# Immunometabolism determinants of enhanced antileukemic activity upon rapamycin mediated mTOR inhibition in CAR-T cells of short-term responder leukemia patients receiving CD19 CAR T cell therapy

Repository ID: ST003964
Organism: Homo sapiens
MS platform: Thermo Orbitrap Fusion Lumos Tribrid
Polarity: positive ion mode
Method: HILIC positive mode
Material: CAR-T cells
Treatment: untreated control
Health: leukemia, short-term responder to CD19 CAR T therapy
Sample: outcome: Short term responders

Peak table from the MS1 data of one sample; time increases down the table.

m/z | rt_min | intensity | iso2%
217.105 | 14.69 | 4.4e5 | -
327.008 | 14.69 | 2.3e5 | -
87.044 | 14.69 | 1.2e5 | -
305.967 | 14.70 | 2.6e5 | -
223.118 | 14.70 | 2.0e5 | -
104.992 | 14.71 | 5.5e5 | -
102.128 | 14.71 | 4.9e5 | -
130.159 | 14.72 | 3.8e5 | -
124.087 | 14.72 | 2.7e5 | -
83.060 | 14.74 | 9.2e5 | -
173.079 | 14.74 | 3.1e5 | -
118.123 | 14.75 | 4.4e5 | -
186.995 | 14.75 | 2.1e5 | -
178.123 | 14.75 | 2.0e5 | -
166.107 | 14.75 | 1.2e5 | -
130.159 | 14.76 | 3.6e5 | -
97.991 | 14.77 | 4.2e5 | -
278.954 | 14.77 | 1.7e5 | -
102.128 | 14.78 | 4.7e5 | -
256.965 | 14.78 | 1.7e5 | -
198.989 | 14.79 | 1.8e5 | -
139.018 | 14.81 | 2.5e5 | -
162.009 | 14.81 | 1.6e5 | -
262.982 | 14.82 | 4.5e5 | -
98.975 | 14.83 | 3.4e5 | -
199.999 | 14.83 | 3.3e5 | -
187.225 | 14.83 | 2.7e5 | -
228.196 | 14.83 | 2.4e5 | -
311.186 | 14.83 | 1.4e5 | -
179.035 | 14.85 | 8.9e5 | -
104.992 | 14.85 | 5.6e5 | -
124.087 | 14.85 | 2.9e5 | -
268.999 | 14.85 | 2.0e5 | -
196.126 | 14.85 | 1.3e5 | -
240.144 | 14.86 | 1.7e5 | -
130.159 | 14.87 | 4.2e5 | -
239.149 | 14.89 | 1.9e5 | -
195.123 | 14.91 | 1.2e6 | -
168.123 | 14.91 | 2.4e5 | -
185.021 | 14.91 | 1.7e5 | -
151.097 | 14.92 | 9.5e5 | -
156.978 | 14.93 | 1.2e5 | -
98.975 | 14.94 | 3.0e5 | -
74.096 | 14.95 | 1.1e6 | -
106.086 | 14.95 | 5.6e5 | -
118.123 | 14.95 | 4.3e5 | -
142.948 | 14.95 | 3.1e5 | -
288.254 | 14.96 | 3.0e5 | -
146.980 | 14.97 | 9.3e5 | -
125.107 | 14.97 | 7.3e5 | -
97.076 | 14.98 | 3.0e5 | -
75.055 | 15.00 | 2.3e5 | -
196.119 | 15.01 | 4.5e5 | -
113.107 | 15.01 | 3.4e5 | -
101.107 | 15.01 | 2.5e5 | -
80.131 | 15.01 | 1.8e5 | -
113.071 | 15.02 | 3.9e5 | -
117.066 | 15.02 | 3.5e5 | -
127.086 | 15.02 | 3.1e5 | -
89.071 | 15.02 | 2.9e5 | -
95.060 | 15.02 | 2.7e5 | -
115.086 | 15.02 | 2.6e5 | -
110.071 | 15.02 | 2.3e5 | -
88.095 | 15.02 | 2.0e5 | -
197.103 | 15.03 | 1.0e6 | -
88.076 | 15.03 | 8.7e5 | -
72.081 | 15.03 | 5.9e5 | -
119.081 | 15.03 | 5.7e5 | -
130.134 | 15.03 | 4.5e5 | -
85.040 | 15.03 | 3.9e5 | -
100.039 | 15.03 | 3.5e5 | -
123.055 | 15.03 | 1.9e5 | -
121.064 | 15.03 | 1.9e5 | -
111.079 | 15.03 | 1.8e5 | -
103.087 | 15.04 | 1.1e6 | -
81.045 | 15.04 | 1.1e6 | -
102.055 | 15.04 | 7.8e5 | -
112.087 | 15.04 | 6.8e5 | -
129.102 | 15.04 | 5.4e5 | -
97.076 | 15.04 | 5.0e5 | -
99.068 | 15.04 | 4.0e5 | -
114.066 | 15.06 | 2.8e5 | -
98.073 | 15.06 | 2.4e5 | -
130.134 | 15.07 | 5.8e5 | -
89.071 | 15.07 | 5.0e5 | -
101.107 | 15.07 | 4.5e5 | -
114.103 | 15.07 | 4.2e5 | -
115.087 | 15.07 | 3.5e5 | -
109.076 | 15.07 | 3.3e5 | -
110.071 | 15.07 | 3.1e5 | -
96.056 | 15.07 | 2.0e5 | -
87.055 | 15.08 | 5.3e5 | -
75.055 | 15.08 | 3.5e5 | -
202.109 | 15.08 | 2.6e5 | -
88.076 | 15.09 | 1.5e6 | -
97.076 | 15.09 | 8.8e5 | -
119.081 | 15.09 | 8.4e5 | -
130.097 | 15.09 | 7.8e5 | -
124.081 | 15.09 | 4.8e5 | -
89.107 | 15.09 | 3.5e5 | -
80.131 | 15.09 | 3.3e5 | -
239.114 | 15.09 | 2.9e5 | -
114.091 | 15.09 | 1.8e5 | -
124.097 | 15.09 | 1.7e5 | -
105.102 | 15.09 | 1.6e5 | -
95.060 | 15.10 | 4.3e5 | -
117.102 | 15.10 | 3.9e5 | -
153.077 | 15.10 | 2.7e5 | -
70.065 | 15.11 | 2.6e5 | -
88.095 | 15.12 | 3.7e5 | -
114.103 | 15.13 | 7.4e5 | -
72.068 | 15.14 | 7.8e5 | -
129.102 | 15.14 | 7.3e5 | -
98.975 | 15.14 | 1.6e5 | -
141.085 | 15.14 | 1.2e5 | -
99.092 | 15.15 | 8.2e5 | -
109.076 | 15.15 | 6.5e5 | -
76.039 | 15.15 | 2.7e5 | -
123.056 | 15.15 | 1.6e5 | -
113.107 | 15.16 | 1.5e6 | -
72.081 | 15.16 | 1.3e6 | -
130.134 | 15.16 | 1.1e6 | -
130.097 | 15.16 | 1.1e6 | -
89.071 | 15.16 | 1.0e6 | -
113.071 | 15.16 | 9.4e5 | -
127.086 | 15.16 | 7.4e5 | -
101.107 | 15.16 | 7.2e5 | -
86.060 | 15.16 | 6.4e5 | -
110.071 | 15.16 | 6.1e5 | -
128.082 | 15.16 | 6.0e5 | -
115.087 | 15.16 | 5.5e5 | -
80.131 | 15.16 | 4.1e5 | -
104.071 | 15.16 | 3.9e5 | -
70.065 | 15.16 | 3.7e5 | -
131.118 | 15.16 | 2.0e5 | -
76.076 | 15.16 | 1.5e5 | -
130.086 | 15.16 | 1.4e5 | -
135.076 | 15.16 | 1.2e5 | -
74.060 | 15.17 | 6.7e5 | -
112.050 | 15.17 | 3.0e5 | -
84.056 | 15.17 | 2.9e5 | -
82.052 | 15.17 | 2.0e5 | -
105.070 | 15.18 | 1.2e5 | -
125.084 | 15.19 | 1.5e6 | -
179.093 | 15.19 | 1.3e6 | -
72.068 | 15.19 | 8.8e5 | -
99.079 | 15.19 | 8.7e5 | -
139.074 | 15.19 | 7.5e5 | -
109.076 | 15.19 | 6.5e5 | -
98.048 | 15.19 | 5.4e5 | -
114.073 | 15.19 | 3.3e5 | -
81.070 | 15.19 | 3.2e5 | -
111.067 | 15.19 | 3.0e5 | -
84.044 | 15.19 | 3.0e5 | -
153.127 | 15.19 | 2.7e5 | -
137.095 | 15.19 | 2.7e5 | -
97.063 | 15.19 | 2.0e5 | -
176.118 | 15.19 | 1.7e5 | -
107.086 | 15.19 | 1.3e5 | -
139.112 | 15.20 | 1.2e5 | -
99.092 | 15.21 | 7.9e5 | -
119.082 | 15.22 | 1.0e6 | -
87.055 | 15.22 | 6.3e5 | -
142.097 | 15.22 | 5.8e5 | -
95.060 | 15.22 | 4.2e5 | -
126.066 | 15.22 | 3.0e5 | -
74.060 | 15.23 | 7.7e5 | -
109.076 | 15.23 | 6.3e5 | -
115.087 | 15.23 | 6.0e5 | -
86.060 | 15.23 | 5.8e5 | -
97.065 | 15.23 | 1.9e5 | -
120.093 | 15.23 | 1.3e5 | -
137.132 | 15.23 | 1.3e5 | -
85.040 | 15.23 | 1.5e6 | -
102.091 | 15.23 | 2.9e5 | -
223.064 | 15.23 | 1.4e5 | -
136.087 | 15.24 | 4.7e5 | -
120.102 | 15.24 | 1.2e5 | -
354.337 | 15.25 | 4.3e5 | -
84.056 | 15.25 | 4.2e5 | -
130.134 | 15.29 | 1.4e6 | -
99.092 | 15.29 | 1.2e6 | 15
115.086 | 15.29 | 7.1e5 | -
124.091 | 15.29 | 6.9e5 | -
70.065 | 15.29 | 5.5e5 | -
82.065 | 15.29 | 3.2e5 | -
297.083 | 15.29 | 1.4e5 | -
88.076 | 15.30 | 1.3e6 | -
101.107 | 15.30 | 1.2e6 | -
86.060 | 15.30 | 9.3e5 | -
84.081 | 15.30 | 6.6e5 | -
125.084 | 15.30 | 6.5e5 | -
100.087 | 15.30 | 6.3e5 | -
355.070 | 15.30 | 5.9e5 | -
115.123 | 15.30 | 5.1e5 | -
158.092 | 15.30 | 4.6e5 | -
139.074 | 15.30 | 4.5e5 | -
117.066 | 15.30 | 4.5e5 | -
75.055 | 15.30 | 4.2e5 | -
336.326 | 15.30 | 3.4e5 | -
115.050 | 15.30 | 3.2e5 | -
106.078 | 15.30 | 2.6e5 | -
326.305 | 15.30 | 2.5e5 | -
204.124 | 15.30 | 2.3e5 | -
183.160 | 15.30 | 2.3e5 | -
116.082 | 15.30 | 2.1e5 | -
144.150 | 15.30 | 2.1e5 | -
96.068 | 15.30 | 2.0e5 | -
141.066 | 15.30 | 2.0e5 | -
210.171 | 15.30 | 1.8e5 | -
178.134 | 15.30 | 1.5e5 | -
298.274 | 15.30 | 1.4e5 | -
102.066 | 15.30 | 1.3e5 | -
157.097 | 15.30 | 1.3e5 | -
120.093 | 15.30 | 1.3e5 | -
147.113 | 15.30 | 1.2e5 | -
122.071 | 15.31 | 1.4e6 | 9
129.102 | 15.31 | 1.3e6 | 11
138.103 | 15.31 | 1.3e6 | -
142.098 | 15.31 | 1.3e6 | -
167.129 | 15.31 | 1.3e6 | -
128.082 | 15.31 | 1.2e6 | -
140.118 | 15.31 | 1.2e6 | -
74.060 | 15.31 | 1.2e6 | -
115.087 | 15.31 | 1.1e6 | -
165.113 | 15.31 | 1.1e6 | -
169.145 | 15.31 | 1.1e6 | -
127.087 | 15.31 | 9.8e5 | 12
152.118 | 15.31 | 9.2e5 | 36
136.087 | 15.31 | 9.0e5 | 8
150.103 | 15.31 | 8.9e5 | 19
144.113 | 15.31 | 8.2e5 | -
84.056 | 15.31 | 8.1e5 | -
145.097 | 15.31 | 7.8e5 | -
95.060 | 15.31 | 7.6e5 | -
154.097 | 15.31 | 7.6e5 | -
169.108 | 15.31 | 7.5e5 | 10
163.098 | 15.31 | 7.5e5 | -
117.102 | 15.31 | 7.0e5 | -
171.124 | 15.31 | 6.5e5 | -
154.134 | 15.31 | 6.3e5 | 39
96.081 | 15.31 | 6.3e5 | -
156.113 | 15.31 | 6.3e5 | -
167.093 | 15.31 | 5.8e5 | -
155.093 | 15.31 | 5.6e5 | -
192.124 | 15.31 | 5.6e5 | -
86.096 | 15.31 | 5.1e5 | -
76.039 | 15.31 | 5.0e5 | -
144.077 | 15.31 | 5.0e5 | -
82.065 | 15.31 | 4.9e5 | -
125.107 | 15.31 | 4.8e5 | -
179.129 | 15.31 | 4.7e5 | -
84.044 | 15.31 | 4.7e5 | -
80.049 | 15.31 | 4.6e5 | -
143.082 | 15.31 | 4.4e5 | -
132.113 | 15.31 | 4.4e5 | -
181.108 | 15.31 | 4.3e5 | -
168.113 | 15.31 | 4.3e5 | -
149.082 | 15.31 | 4.2e5 | -
142.134 | 15.31 | 4.2e5 | -
171.160 | 15.31 | 4.2e5 | -
138.066 | 15.31 | 4.2e5 | -
183.124 | 15.31 | 4.0e5 | -
181.145 | 15.31 | 4.0e5 | -
178.109 | 15.31 | 3.9e5 | -
206.140 | 15.31 | 3.8e5 | -
173.140 | 15.31 | 3.7e5 | -
156.077 | 15.31 | 3.7e5 | -
127.123 | 15.31 | 3.6e5 | -
177.114 | 15.31 | 3.4e5 | -
214.988 | 15.31 | 3.4e5 | -
156.150 | 15.31 | 3.4e5 | -
94.065 | 15.31 | 3.3e5 | -
141.113 | 15.31 | 3.3e5 | -
196.119 | 15.31 | 3.3e5 | -
208.156 | 15.31 | 3.2e5 | -
100.076 | 15.31 | 3.1e5 | -
185.140 | 15.31 | 3.1e5 | -
96.056 | 15.31 | 3.0e5 | -
131.082 | 15.31 | 2.8e5 | -
170.129 | 15.31 | 2.8e5 | -
91.054 | 15.31 | 2.7e5 | -
164.118 | 15.31 | 2.7e5 | -
166.098 | 15.31 | 2.6e5 | -
158.129 | 15.31 | 2.6e5 | -
139.123 | 15.31 | 2.5e5 | -
146.129 | 15.31 | 2.5e5 | -
161.082 | 15.31 | 2.5e5 | -
210.135 | 15.31 | 2.4e5 | -
197.140 | 15.31 | 2.4e5 | -
170.092 | 15.31 | 2.3e5 | -
191.129 | 15.31 | 2.3e5 | -
116.118 | 15.31 | 2.3e5 | -
137.107 | 15.31 | 2.3e5 | -
166.134 | 15.31 | 2.2e5 | -
73.076 | 15.31 | 2.2e5 | -
152.082 | 15.31 | 2.2e5 | -
129.066 | 15.31 | 2.2e5 | -
165.077 | 15.31 | 2.1e5 | -
208.119 | 15.31 | 2.1e5 | -
195.160 | 15.31 | 2.1e5 | -
157.145 | 15.31 | 2.0e5 | -
141.102 | 15.31 | 2.0e5 | -
148.087 | 15.31 | 1.9e5 | -
198.135 | 15.31 | 1.9e5 | -
185.103 | 15.31 | 1.9e5 | -
116.071 | 15.31 | 1.8e5 | -
160.108 | 15.31 | 1.8e5 | -
107.060 | 15.31 | 1.8e5 | -
193.108 | 15.31 | 1.7e5 | -
146.092 | 15.31 | 1.7e5 | -
120.056 | 15.31 | 1.7e5 | -
86.073 | 15.31 | 1.7e5 | -
137.095 | 15.31 | 1.7e5 | -
172.108 | 15.31 | 1.6e5 | -
182.140 | 15.31 | 1.5e5 | -
212.151 | 15.31 | 1.5e5 | -
235.167 | 15.31 | 1.5e5 | -
183.088 | 15.31 | 1.4e5 | -
187.119 | 15.31 | 1.4e5 | -
226.167 | 15.31 | 1.4e5 | -
162.103 | 15.31 | 1.4e5 | -
209.140 | 15.31 | 1.3e5 | -
224.151 | 15.31 | 1.3e5 | -
168.150 | 15.31 | 1.3e5 | -
203.033 | 15.31 | 1.2e5 | -
197.176 | 15.31 | 1.2e5 | -
143.118 | 15.31 | 1.2e5 | -
198.171 | 15.31 | 1.2e5 | -
222.135 | 15.31 | 1.2e5 | -
194.140 | 15.32 | 7.7e5 | -
137.082 | 15.32 | 7.0e5 | 21
157.108 | 15.32 | 6.5e5 | -
139.098 | 15.32 | 5.6e5 | -
86.084 | 15.32 | 5.4e5 | -
125.071 | 15.32 | 4.3e5 | -
196.156 | 15.32 | 4.0e5 | -
190.109 | 15.32 | 2.7e5 | -
193.145 | 15.32 | 2.5e5 | -
95.086 | 15.32 | 2.3e5 | -
195.124 | 15.32 | 2.2e5 | -
182.093 | 15.32 | 2.2e5 | -
100.051 | 15.32 | 2.1e5 | -
124.051 | 15.32 | 2.0e5 | -
220.156 | 15.32 | 1.8e5 | -
176.093 | 15.32 | 1.5e5 | -
173.103 | 15.32 | 1.3e5 | -
219.135 | 15.32 | 1.3e5 | -
108.056 | 15.33 | 2.2e5 | -
127.048 | 15.33 | 1.2e5 | -
87.055 | 15.34 | 1.0e6 | -
98.975 | 15.34 | 9.5e5 | -
81.045 | 15.34 | 9.2e5 | -
80.131 | 15.34 | 4.1e5 | -
180.124 | 15.34 | 3.8e5 | -
354.337 | 15.34 | 3.7e5 | -
98.984 | 15.34 | 2.2e5 | -
184.108 | 15.34 | 2.0e5 | -
115.075 | 15.34 | 1.4e5 | -
194.104 | 15.34 | 1.4e5 | -
85.079 | 15.34 | 1.4e5 | -
111.075 | 15.34 | 1.4e5 | -
136.022 | 15.35 | 3.4e5 | -
93.021 | 15.36 | 2.3e5 | -
184.046 | 15.37 | 4.1e5 | -
175.985 | 15.37 | 2.7e5 | -
215.016 | 15.37 | 2.3e5 | -
288.254 | 15.37 | 2.1e5 | -
277.883 | 15.37 | 1.5e5 | -
149.023 | 15.37 | 1.3e5 | -
